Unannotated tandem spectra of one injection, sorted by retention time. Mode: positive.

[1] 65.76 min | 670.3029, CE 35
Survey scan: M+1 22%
267.0524  54, 295.0132  153, 313.2326  52, 331.1942  97
363.2745  47, 431.3547  113, 491.2623  1000, 492.3341  71
505.3201  173, 509.1618  820, 523.3497  675, 541.1586  555
563.3694  73, 594.8517  54, 595.4607  433, 620.3753  95
638.3552  912, 652.3744  177

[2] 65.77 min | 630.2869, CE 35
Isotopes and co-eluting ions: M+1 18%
566.2127  408, 598.2322  1000

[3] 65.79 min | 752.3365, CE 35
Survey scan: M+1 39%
477.3646  56, 605.3291  1000, 623.2379  144

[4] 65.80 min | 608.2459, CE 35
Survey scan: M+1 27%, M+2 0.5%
247.0246  120, 271.0990  97, 299.3425  91, 316.3157  63
317.2704  147, 352.3038  53, 376.2914  56, 410.3086  53
428.2927  156, 461.3159  179, 487.3096  54, 505.3375  118
515.2379  68, 533.2325  1000, 563.2278  60, 564.3862  223
572.4531  179, 590.2447  214

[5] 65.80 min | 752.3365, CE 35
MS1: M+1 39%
477.3647  66, 605.3790  1000, 606.3500  217, 623.2778  180

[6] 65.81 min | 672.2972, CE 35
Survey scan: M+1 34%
493.2260  238, 494.2560  787, 495.2563  318, 508.3004  145
511.3044  224, 512.2744  666, 513.3611  355, 525.2636  142
526.2468  579, 527.2744  177, 543.2643  167, 544.2180  604
545.1805  167, 598.3564  348, 599.3771  159, 641.2398  1000
642.3463  671, 655.2673  142

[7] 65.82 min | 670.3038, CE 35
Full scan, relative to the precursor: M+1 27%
295.0019  148, 313.1876  65, 331.1791  158, 363.2145  79
431.3433  141, 473.2749  68, 491.2109  965, 492.1860  86
505.2762  164, 509.2914  1000, 523.2408  723, 541.2385  525
563.2911  108, 595.3796  503, 620.2959  128, 638.3345  988
651.8126  74, 652.5450  112

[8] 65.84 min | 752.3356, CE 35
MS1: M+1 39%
477.3075  54, 605.3281  1000, 623.2097  137

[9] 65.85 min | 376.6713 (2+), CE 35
243.1324  546, 255.6764  56, 279.2322  51, 282.6779  46
367.8113  148, 474.2741  43, 493.2709  72, 508.2761  205
510.1637  1000, 735.2294  57

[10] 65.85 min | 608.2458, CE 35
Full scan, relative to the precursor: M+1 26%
247.0703  114, 271.0934  145, 272.0529  53, 299.1868  99
316.2391  54, 317.1758  131, 352.3129  80, 376.2113  59
428.3571  146, 461.2706  198, 487.2852  54, 505.3790  107
515.3502  72, 533.2170  1000, 562.5111  65, 564.3565  221
572.4568  133, 590.3526  218

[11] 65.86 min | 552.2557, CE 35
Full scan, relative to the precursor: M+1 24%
191.0486  40, 405.2676  1000, 423.3146  74, 477.2647  46
534.3317  91

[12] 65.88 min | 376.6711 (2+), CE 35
243.2050  586, 255.6161  59, 282.5680  74, 367.8248  115
493.3250  90, 508.2127  120, 510.1654  1000

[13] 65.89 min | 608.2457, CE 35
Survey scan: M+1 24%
247.0658  119, 271.1795  76, 299.2899  121, 317.3100  130
352.2415  69, 358.2613  56, 428.2923  141, 461.2986  208
487.3220  57, 489.3477  48, 505.2692  128, 515.3689  86
533.2218  1000, 562.3945  44, 563.2430  48, 564.4071  191
572.3889  154, 590.2605  276

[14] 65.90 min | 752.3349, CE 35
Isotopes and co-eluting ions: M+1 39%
478.3073  50, 605.5165  244, 606.3984  1000, 607.3521  193
623.5018  43, 624.3295  172

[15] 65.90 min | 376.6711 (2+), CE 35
243.1515  505, 255.6231  55, 279.1352  43, 282.5875  69
367.8247  137, 493.2525  85, 510.1994  1000, 511.2213  77
735.3095  43

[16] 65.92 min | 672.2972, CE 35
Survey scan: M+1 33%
269.1851  60, 297.0847  145, 313.2316  73, 331.2904  111
363.1669  57, 433.2707  126, 475.3379  52, 493.2234  947
494.1472  67, 507.2948  165, 511.2291  770, 525.2308  627
543.2514  464, 565.3400  78, 597.4497  441, 622.2902  122
640.2361  1000, 654.3640  130

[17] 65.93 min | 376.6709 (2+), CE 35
243.1178  490, 255.6726  48, 279.1305  50, 282.5781  54
367.8145  115, 492.4509  41, 493.3267  66, 508.2876  69
510.2020  1000, 735.2949  43

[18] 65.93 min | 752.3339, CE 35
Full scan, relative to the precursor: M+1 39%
478.3427  53, 605.4084  216, 606.3824  1000, 607.3508  302
624.2941  197

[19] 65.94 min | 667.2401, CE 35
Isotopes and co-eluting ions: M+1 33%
290.8416  93, 302.9955  63, 323.3013  155, 325.2739  58
350.1132  70, 455.3265  64, 505.1448  1000, 517.4904  54
538.3291  89, 543.8976  104, 580.7237  84, 591.0997  51
592.5099  61, 616.7740  55, 630.7033  53, 634.4929  68
640.4937  79, 649.0934  499

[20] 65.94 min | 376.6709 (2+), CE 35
243.1601  510, 255.6343  66, 279.2055  47, 282.6331  67
367.8158  132, 493.2311  92, 510.1967  1000, 511.2272  70
735.2594  43

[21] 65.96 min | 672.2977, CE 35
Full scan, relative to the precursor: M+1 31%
269.1592  59, 297.0513  143, 313.2437  64, 331.2354  131
363.2508  79, 433.2877  138, 475.3481  56, 493.2481  965
494.2329  76, 507.4065  144, 511.2363  783, 525.3094  661
543.1762  478, 565.4334  81, 597.3257  478, 622.3102  88
640.2847  1000, 654.4484  139

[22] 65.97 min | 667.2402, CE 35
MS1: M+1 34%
291.0039  153, 323.2172  53, 350.2280  47, 429.7664  41
454.7549  90, 505.1871  1000, 517.0730  98, 535.0828  69
537.2501  105, 592.4033  48, 602.9813  50, 620.9698  58
628.8787  49, 631.4473  65, 635.6522  55, 648.5459  270
649.3704  201, 654.7547  47

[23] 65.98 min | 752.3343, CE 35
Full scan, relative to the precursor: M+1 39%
478.3497  49, 605.5300  291, 606.3934  1000, 607.3507  222
623.2404  43, 624.2586  195, 735.4047  44

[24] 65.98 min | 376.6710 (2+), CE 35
243.1848  525, 255.6041  61, 279.1677  40, 282.5994  66
367.8933  145, 493.2684  73, 510.2414  1000, 511.3364  76
735.2756  49

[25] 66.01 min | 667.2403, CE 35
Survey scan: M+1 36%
291.0601  86, 323.2137  196, 342.1276  50, 455.0206  59
487.8832  60, 503.4786  44, 505.1221  1000, 592.5147  49
593.7687  41, 635.4094  62, 648.3842  128, 649.3557  131
651.5329  63

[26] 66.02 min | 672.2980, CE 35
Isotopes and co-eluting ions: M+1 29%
269.0247  61, 297.0659  146, 310.0518  62, 313.1918  52
331.1305  104, 363.2138  61, 433.2970  113, 493.1932  981
494.2106  60, 507.4031  169, 511.2383  772, 525.2664  643
543.1678  465, 565.3450  84, 597.3976  539, 622.2783  112
640.2847  1000, 654.3350  180

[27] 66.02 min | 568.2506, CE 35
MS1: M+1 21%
178.9479  201, 290.0587  158, 308.0416  1000, 325.9971  716
388.3894  60, 403.2305  64, 406.1777  54, 421.2783  143
439.2261  115, 475.1550  49, 492.4642  47, 493.3135  73
549.2245  98, 550.3130  580, 558.4705  85

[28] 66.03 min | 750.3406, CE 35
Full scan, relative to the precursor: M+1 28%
475.3102  71, 603.3800  1000, 621.2134  156

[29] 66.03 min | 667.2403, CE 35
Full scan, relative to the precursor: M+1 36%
292.3145  147, 314.1492  182, 322.9706  233, 369.4383  128
456.3461  150, 488.3859  141, 504.9489  819, 506.1439  1000
522.4075  140, 560.6195  155, 592.2371  135, 593.3921  402
594.9203  125, 606.7459  250, 622.8305  190, 632.4182  117
650.1511  634, 651.6312  167

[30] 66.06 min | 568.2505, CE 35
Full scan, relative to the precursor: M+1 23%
179.0191  184, 290.0020  139, 308.0911  1000, 326.0399  683
388.3818  65, 403.3167  66, 406.3119  45, 421.3778  121
439.2901  63, 475.2875  59, 493.3696  60, 549.4971  141
550.4100  406, 558.5790  53

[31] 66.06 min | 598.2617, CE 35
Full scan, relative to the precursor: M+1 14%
231.0655  44, 437.2581  320, 469.2240  173, 491.2354  112
523.1854  92, 554.2956  54, 566.2818  1000, 580.2975  191

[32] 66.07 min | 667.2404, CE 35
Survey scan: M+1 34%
323.9474  370, 418.2444  152, 501.3575  152, 505.4360  1000
506.2005  324, 528.5132  193, 539.3504  204, 552.2669  203
557.5316  174, 575.2350  179, 578.2025  152, 592.3243  272
607.4891  300, 617.8743  152, 636.1985  177, 649.5937  276
650.3788  204, 652.5882  221

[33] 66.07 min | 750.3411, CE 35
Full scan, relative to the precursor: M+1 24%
475.4368  58, 603.3465  1000, 621.3526  144, 732.4402  47

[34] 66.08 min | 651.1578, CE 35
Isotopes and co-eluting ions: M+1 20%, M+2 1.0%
271.1359  1000, 433.1810  47, 519.2496  550, 565.1118  53
633.2949  42

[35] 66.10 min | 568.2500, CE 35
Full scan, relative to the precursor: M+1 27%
178.9971  228, 290.1130  177, 308.2000  1000, 325.9953  822
388.3738  60, 403.3323  75, 421.3518  108, 439.3734  54
475.4033  50, 493.3600  42, 549.3101  76, 550.2712  397
558.4438  77

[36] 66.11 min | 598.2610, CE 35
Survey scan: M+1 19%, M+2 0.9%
437.3758  357, 469.2581  191, 491.3225  122, 523.3196  89
566.1954  1000, 580.3678  134

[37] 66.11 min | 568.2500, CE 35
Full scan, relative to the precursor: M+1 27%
179.0267  236, 290.1463  148, 308.0707  1000, 309.1714  157
326.0258  896, 327.0607  109, 388.3770  82, 389.3481  51
403.3130  83, 406.2751  62, 421.3340  178, 422.2835  50
439.2692  111, 475.3085  70, 493.2004  58, 550.2718  640
551.2731  279, 559.8878  84

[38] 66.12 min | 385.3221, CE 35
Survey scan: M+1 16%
176.0472  53, 188.1849  137, 326.2823  1000

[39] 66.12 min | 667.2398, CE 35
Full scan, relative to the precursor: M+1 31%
234.1874  142, 234.9633  135, 431.2546  192, 478.2173  160
489.2883  153, 506.3140  635, 568.3153  137, 593.6686  236
594.7016  134, 621.5342  143, 624.2315  139, 629.0387  127
630.7147  374, 644.7319  169, 649.5611  532, 650.2861  1000
656.8315  258, 658.3802  144

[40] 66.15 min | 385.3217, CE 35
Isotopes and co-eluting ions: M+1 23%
176.0478  54, 188.0524  137, 326.2694  1000

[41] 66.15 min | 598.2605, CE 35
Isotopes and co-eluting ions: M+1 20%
437.2913  443, 469.3619  287, 491.2296  143, 523.2416  117
564.3301  49, 566.2208  1000, 580.2884  146

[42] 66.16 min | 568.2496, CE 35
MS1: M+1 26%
178.9683  175, 290.0840  97, 308.0417  1000, 309.1780  155
326.0045  857, 327.1084  113, 388.3563  89, 403.3261  66
406.2560  75, 421.3048  170, 439.2145  123, 475.4088  71
524.3825  61, 550.2670  732, 551.3334  235, 559.3200  73

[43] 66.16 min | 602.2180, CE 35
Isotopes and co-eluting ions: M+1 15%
181.0276  42, 293.2313  49, 327.1953  197, 455.2499  903
473.0845  1000, 527.2908  250, 566.7233  40, 567.4233  112
568.3054  98, 584.2599  325, 585.2797  46

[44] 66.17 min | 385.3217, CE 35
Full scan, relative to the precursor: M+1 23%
176.0614  64, 188.0707  155, 326.2747  1000, 327.3084  423

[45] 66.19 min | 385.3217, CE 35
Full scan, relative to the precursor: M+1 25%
176.0533  54, 188.0889  131, 326.2900  1000

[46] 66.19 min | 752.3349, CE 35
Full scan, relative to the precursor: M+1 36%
477.3643  63, 604.1623  42, 605.3471  1000, 623.3392  144

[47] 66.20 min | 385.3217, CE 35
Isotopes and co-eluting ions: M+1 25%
176.1333  59, 188.0871  151, 326.2781  1000, 327.3119  362

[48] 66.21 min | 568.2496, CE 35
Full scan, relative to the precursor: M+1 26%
179.0081  191, 290.1648  67, 308.1035  1000, 309.1544  139
326.0519  954, 327.1940  81, 370.2643  48, 388.3350  123
403.3610  46, 421.3260  183, 439.1516  167, 475.2868  59
493.4473  81, 522.2540  60, 524.3083  111, 550.3571  829
551.4366  231, 559.6613  108

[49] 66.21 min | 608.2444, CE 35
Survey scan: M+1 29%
505.4122  53, 506.3200  77, 533.1887  938, 534.2309  1000
590.2062  76, 591.2794  113

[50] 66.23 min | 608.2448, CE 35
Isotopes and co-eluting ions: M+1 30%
505.2731  83, 532.5257  97, 533.1792  1000, 590.2360  91

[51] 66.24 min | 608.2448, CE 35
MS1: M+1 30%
505.2110  44, 506.3171  81, 533.1251  892, 534.1842  1000
590.2305  106, 591.3452  104

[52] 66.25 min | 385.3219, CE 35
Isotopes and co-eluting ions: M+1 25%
176.0732  62, 188.0747  141, 326.3180  1000, 327.2551  328

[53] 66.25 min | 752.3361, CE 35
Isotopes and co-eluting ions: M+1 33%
477.3926  54, 605.2907  1000, 623.4030  125, 734.3616  43

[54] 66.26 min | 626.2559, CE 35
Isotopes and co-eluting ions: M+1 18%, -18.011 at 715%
479.6767  54, 480.3472  99, 497.2084  1000, 551.4435  216

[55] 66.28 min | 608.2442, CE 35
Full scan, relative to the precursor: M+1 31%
505.3023  72, 533.1132  1000, 590.2014  77

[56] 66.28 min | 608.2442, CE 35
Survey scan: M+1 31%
505.2349  62, 506.3124  78, 533.1287  1000, 534.1472  964
590.3286  122, 591.2463  99

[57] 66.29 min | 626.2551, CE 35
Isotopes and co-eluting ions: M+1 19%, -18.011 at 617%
480.3239  118, 497.2000  1000, 551.4420  193

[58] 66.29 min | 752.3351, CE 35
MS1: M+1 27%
477.4521  59, 604.8666  238, 605.4918  1000, 623.2198  173

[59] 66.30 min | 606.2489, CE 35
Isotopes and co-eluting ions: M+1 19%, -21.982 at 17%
503.3129  101, 531.1340  1000, 588.2475  109

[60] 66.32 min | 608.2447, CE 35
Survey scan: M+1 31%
505.2319  79, 533.1079  1000, 590.1841  100

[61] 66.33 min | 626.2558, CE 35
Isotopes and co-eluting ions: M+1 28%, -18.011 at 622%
480.2592  113, 497.2114  1000, 551.3090  201

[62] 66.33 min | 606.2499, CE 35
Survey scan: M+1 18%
503.2214  90, 531.1839  1000, 588.3674  106

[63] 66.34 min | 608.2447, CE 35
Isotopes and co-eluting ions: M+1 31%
481.3155  41, 507.2639  44, 533.2456  136, 534.3137  514
535.2104  1000, 591.2810  80, 592.3676  117

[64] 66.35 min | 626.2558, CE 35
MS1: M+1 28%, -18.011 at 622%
480.2232  97, 481.3243  108, 497.2477  1000, 498.3333  816
551.2989  193, 552.2953  185, 609.2572  48

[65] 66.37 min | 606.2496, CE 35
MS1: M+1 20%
503.2263  85, 531.1047  1000, 588.3452  88

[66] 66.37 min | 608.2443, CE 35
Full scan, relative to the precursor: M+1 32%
463.3116  44, 481.2795  58, 506.1484  51, 507.3125  66
533.3624  161, 534.3072  685, 535.2010  1000, 591.3137  105
592.3325  121

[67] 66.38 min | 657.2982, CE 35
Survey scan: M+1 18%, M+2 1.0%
269.2097  293, 329.2159  237, 467.2892  220, 475.9405  281
524.4097  249, 527.1953  295, 540.7041  192, 564.5776  249
573.3500  294, 582.5976  459, 584.2913  614, 592.5308  181
610.0829  221, 620.3008  269, 624.4462  192, 625.3250  324
638.7436  1000, 639.5331  997

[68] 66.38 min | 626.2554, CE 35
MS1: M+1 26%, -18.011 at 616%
480.2459  114, 481.2429  86, 497.2427  1000, 498.2424  674
551.3268  160, 552.4285  161

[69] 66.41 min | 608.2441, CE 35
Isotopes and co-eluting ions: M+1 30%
481.2778  47, 507.2939  72, 533.3753  126, 534.3070  531
535.2101  1000, 591.2514  54, 592.3350  102

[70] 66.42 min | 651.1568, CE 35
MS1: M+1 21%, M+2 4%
271.0938  1000, 433.1015  57, 519.2620  553, 565.1707  67

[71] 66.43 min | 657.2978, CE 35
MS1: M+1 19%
365.4369  182, 476.1691  189, 477.0450  281, 481.4560  509
486.7144  248, 488.1493  248, 495.2036  251, 519.3271  264
555.4737  308, 593.0019  471, 619.4708  398, 621.3832  381
625.2943  712, 625.9755  215, 631.4863  356, 639.2716  1000
647.7516  542, 648.8672  373

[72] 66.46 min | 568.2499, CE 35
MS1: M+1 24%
179.0294  212, 290.0993  153, 308.0878  1000, 326.0096  763
388.2771  89, 403.2551  43, 406.2714  52, 421.4233  133
439.2565  64, 475.3424  49, 493.3130  81, 524.4548  339
549.4757  135, 550.3873  488

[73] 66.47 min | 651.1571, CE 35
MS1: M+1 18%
271.0802  1000, 433.1075  55, 519.1467  665

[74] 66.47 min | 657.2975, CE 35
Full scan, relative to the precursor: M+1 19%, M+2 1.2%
261.0783  154, 350.2045  376, 418.3914  184, 493.8104  153
494.5474  300, 502.5731  196, 509.5616  167, 514.8448  167
579.1582  378, 592.1567  269, 596.4332  240, 606.5311  214
617.8027  211, 625.0678  402, 627.3156  172, 636.6048  211
638.8847  1000, 639.6397  175

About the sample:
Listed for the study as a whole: Petroselinum crispum, blank sample
Acquired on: LTQ-FT (Thermo Fisher Scientific)
This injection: cultivar: Paramount; treatment: cultivation shelf grown, 34S labeled; organism: Petroselinum crispum
Project: LC-MS analysis of parsley
Accession: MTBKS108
